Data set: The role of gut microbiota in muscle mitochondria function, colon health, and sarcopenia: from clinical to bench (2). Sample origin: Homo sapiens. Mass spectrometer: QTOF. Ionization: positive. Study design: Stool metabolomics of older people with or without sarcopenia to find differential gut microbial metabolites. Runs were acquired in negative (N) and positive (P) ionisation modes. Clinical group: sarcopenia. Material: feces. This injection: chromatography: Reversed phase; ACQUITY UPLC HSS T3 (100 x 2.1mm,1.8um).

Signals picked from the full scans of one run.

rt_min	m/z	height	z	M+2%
10.69	375.251	4.5e3	1	-
10.71	482.405	5.7e3	-	-
10.71	443.334	2.8e3	1	-
10.71	394.353	2.3e3	1	-
10.73	538.386	6.6e3	1	4
10.76	438.379	4.4e3	-	-
10.77	301.253	2.0e4	1	2
10.84	401.267	1.0e5	1	1
10.85	379.284	2.1e3	1	-
10.88	600.417	1.4e4	1	7
10.89	431.360	2.6e3	1	-
10.90	409.379	4.8e3	1	-
11.03	600.416	6.8e3	1	8
11.07	405.297	2.3e3	1	-
11.10	303.268	3.4e3	1	-
11.15	403.282	2.5e4	1	2
11.15	433.376	2.3e3	1	-
11.20	496.420	2.0e3	-	-
11.23	536.278	2.2e3	1	-
11.25	540.446	2.1e3	1	-
11.26	600.416	2.5e3	1	13
11.28	377.266	1.1e4	1	-
11.28	277.253	4.7e3	-	-
11.33	447.347	5.2e3	1	-
11.33	469.329	3.5e3	1	-
11.36	425.378	4.4e3	1	-
11.41	443.277	3.2e3	1	-
11.41	438.321	2.9e3	1	-
11.45	403.282	6.0e3	1	-
11.45	303.268	2.1e3	1	-
11.46	593.274	3.7e3	1	-
11.46	425.410	2.8e3	1	-
11.46	447.392	2.5e3	1	-
11.54	427.357	1.6e4	1	3
11.54	485.360	8.0e3	1	7
11.54	445.367	3.5e3	1	-
11.57	338.342	3.2e3	1	-
11.74	445.293	2.0e4	1	3
11.75	440.337	5.1e3	1	-
12.02	535.270	2.3e3	1	-
12.06	227.126	3.4e3	1	-
12.07	185.115	2.2e3	-	-
12.10	268.999	2.5e4	1	-
12.10	104.993	1.4e4	-	-
12.10	104.108	7.4e3	-	-
12.10	186.995	6.7e3	-	-
12.10	433.004	5.6e3	-	-
12.10	351.001	4.9e3	-	-
12.10	515.007	3.4e3	-	-
12.10	284.972	6.2e3	-	-
12.10	366.975	2.4e3	-	-
12.12	344.984	3.9e3	-	-
12.12	247.004	1.9e3	-	-
12.13	262.981	4.8e3	-	-
12.14	180.978	5.7e3	-	-
12.14	124.024	3.3e3	-	-
12.14	322.990	3.0e3	-	-
12.14	420.970	2.5e3	-	-
12.15	240.987	4.5e3	1	13
12.15	398.976	2.1e3	1	-
12.15	338.968	1.1e4	1	3
12.15	496.956	4.3e3	1	-
12.16	256.965	6.6e4	1	1
12.16	98.975	4.5e4	-	-
12.16	414.954	1.8e4	1	3
12.16	140.002	1.1e4	1	-
12.16	572.942	6.5e3	1	6
12.16	157.018	3.2e3	-	-
12.16	297.991	2.2e3	-	-
12.19	157.974	3.7e3	-	-
12.19	274.937	2.7e3	-	-
12.34	185.115	3.4e3	1	-
12.48	256.964	2.0e3	-	-
12.78	177.948	2.0e3	-	-
13.03	103.956	5.6e3	-	-
13.05	105.954	2.5e3	-	-
